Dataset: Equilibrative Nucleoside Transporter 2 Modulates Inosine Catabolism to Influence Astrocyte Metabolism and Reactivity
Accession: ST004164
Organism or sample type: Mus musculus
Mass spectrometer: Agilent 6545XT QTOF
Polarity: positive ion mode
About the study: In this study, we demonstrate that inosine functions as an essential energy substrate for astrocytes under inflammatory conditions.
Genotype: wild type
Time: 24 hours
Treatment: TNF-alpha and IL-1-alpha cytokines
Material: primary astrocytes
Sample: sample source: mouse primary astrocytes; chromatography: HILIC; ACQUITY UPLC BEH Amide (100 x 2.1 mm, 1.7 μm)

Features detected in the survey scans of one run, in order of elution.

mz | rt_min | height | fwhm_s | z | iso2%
84.045 | 9.33 | 4.5e2 | 53 | - | -
125.071 | 9.34 | 3.3e2 | 4 | - | -
165.054 | 9.34 | 3.2e2 | 5 | - | -
123.117 | 9.34 | 2.6e2 | 5 | - | -
154.086 | 9.34 | 2.5e2 | 3 | - | -
337.141 | 9.36 | 3.6e2 | 46 | - | -
430.160 | 9.37 | 2.9e2 | 17 | - | -
267.120 | 9.39 | 3.2e2 | 5 | - | -
235.060 | 9.40 | 6.7e2 | 160 | - | -
82.914 | 9.40 | 5.5e2 | 325 | - | -
78.985 | 9.41 | 1.1e3 | 178 | - | -
109.064 | 9.41 | 4.6e2 | 22 | - | -
108.044 | 9.41 | 3.0e2 | 6 | - | -
55.054 | 9.41 | 3.8e2 | 18 | - | -
320.873 | 9.41 | 3.2e2 | 6 | - | -
160.900 | 9.42 | 3.2e2 | 9 | - | -
223.045 | 9.43 | 4.9e2 | 134 | - | -
139.095 | 9.43 | 2.4e2 | 4 | - | -
111.080 | 9.44 | 5.7e2 | 24 | - | -
202.105 | 9.45 | 3.2e2 | 7 | - | -
100.076 | 9.46 | 3.8e2 | 24 | - | -
111.044 | 9.46 | 3.5e2 | 9 | - | -
123.117 | 9.46 | 2.7e2 | 4 | - | -
288.087 | 9.47 | 2.7e2 | 3 | - | -
195.122 | 9.47 | 2.7e2 | 6 | - | -
114.092 | 9.49 | 3.6e2 | 8 | - | -
153.138 | 9.49 | 3.5e2 | 2 | - | -
267.120 | 9.50 | 2.6e2 | 3 | - | -
121.040 | 9.51 | 2.9e2 | 5 | - | -
155.108 | 9.51 | 2.6e2 | 3 | - | -
244.932 | 9.53 | 2.9e2 | 3 | - | -
143.154 | 9.53 | 2.9e2 | 2 | - | -
85.065 | 9.53 | 2.8e2 | 5 | - | -
108.044 | 9.55 | 3.4e2 | 14 | - | -
142.122 | 9.56 | 2.7e2 | 4 | - | -
137.097 | 9.56 | 3.6e2 | 29 | - | -
202.105 | 9.58 | 3.2e2 | 14 | - | -
320.873 | 9.58 | 2.4e2 | 5 | - | -
154.086 | 9.59 | 3.1e2 | 8 | - | -
109.064 | 9.61 | 4.8e2 | 9 | - | -
111.044 | 9.61 | 2.8e2 | 4 | - | -
128.070 | 9.61 | 4.4e2 | 82 | - | -
166.085 | 9.61 | 2.5e2 | 4 | - | -
112.076 | 9.62 | 3.9e2 | 33 | - | -
183.102 | 9.62 | 3.9e2 | 15 | - | -
195.138 | 9.63 | 3.4e2 | 5 | - | -
288.087 | 9.63 | 2.5e2 | 4 | - | -
251.982 | 9.64 | 3.4e2 | 25 | - | -
152.070 | 9.64 | 3.4e2 | 19 | - | -
438.100 | 9.64 | 3.1e2 | 4 | - | -
165.054 | 9.66 | 3.3e2 | 4 | - | -
136.062 | 9.67 | 3.9e2 | 5 | - | -
123.055 | 9.67 | 2.9e2 | 5 | - | -
98.975 | 9.68 | 3.0e2 | 9 | - | -
427.377 | 9.69 | 2.8e2 | 4 | - | -
85.065 | 9.71 | 2.5e2 | 3 | - | -
166.086 | 9.71 | 3.5e2 | 3 | - | -
121.040 | 9.73 | 3.0e2 | 6 | - | -
70.066 | 9.75 | 3.7e2 | 17 | - | -
124.076 | 9.76 | 4.5e2 | 47 | - | -
382.877 | 9.76 | 3.0e2 | 2 | - | -
281.048 | 9.77 | 8.3e2 | 161 | - | -
142.122 | 9.78 | 2.8e2 | 7 | - | -
123.117 | 9.79 | 2.9e2 | 5 | - | -
182.081 | 9.80 | 4.0e2 | 76 | - | -
438.099 | 9.80 | 3.7e2 | 6 | - | -
288.087 | 9.81 | 3.0e2 | 6 | - | -
108.044 | 9.81 | 2.9e2 | 7 | - | -
152.070 | 9.82 | 4.0e2 | 21 | - | -
195.122 | 9.82 | 3.6e2 | 13 | - | -
119.087 | 9.83 | 3.6e2 | 26 | - | -
154.086 | 9.83 | 3.4e2 | 8 | - | -
427.377 | 9.83 | 3.3e2 | 9 | - | -
112.076 | 9.84 | 3.9e2 | 12 | - | -
430.160 | 9.84 | 3.2e2 | 24 | - | -
382.877 | 9.85 | 2.4e2 | 4 | - | -
123.055 | 9.86 | 3.5e2 | 9 | - | -
121.064 | 9.86 | 2.8e2 | 3 | - | -
121.040 | 9.87 | 2.6e2 | 4 | - | -
203.222 | 9.88 | 3.2e2 | 8 | - | -
195.138 | 9.90 | 4.0e2 | 21 | - | -
98.975 | 9.90 | 3.8e2 | 10 | - | -
165.054 | 9.90 | 3.6e2 | 3 | - | -
337.141 | 9.90 | 3.3e2 | 37 | - | -
138.951 | 9.90 | 5.1e2 | 147 | - | -
183.102 | 9.91 | 3.2e2 | 17 | - | -
122.096 | 9.92 | 4.7e2 | 45 | - | -
137.097 | 9.92 | 3.8e2 | 15 | - | -
123.116 | 9.92 | 2.8e2 | 4 | - | -
129.102 | 9.96 | 3.8e2 | 26 | - | -
108.080 | 9.98 | 3.9e2 | 6 | - | -
430.160 | 9.98 | 3.3e2 | 17 | - | -
155.107 | 9.98 | 2.4e2 | 13 | - | -
153.138 | 9.99 | 3.3e2 | 12 | - | -
112.077 | 10.00 | 3.1e2 | 3 | - | -
85.065 | 10.00 | 2.6e2 | 3 | - | -
125.095 | 10.01 | 3.3e2 | 4 | - | -
391.284 | 10.01 | 3.3e2 | 9 | - | -
111.080 | 10.03 | 6.8e2 | 32 | - | -
114.092 | 10.03 | 4.5e2 | 8 | - | -
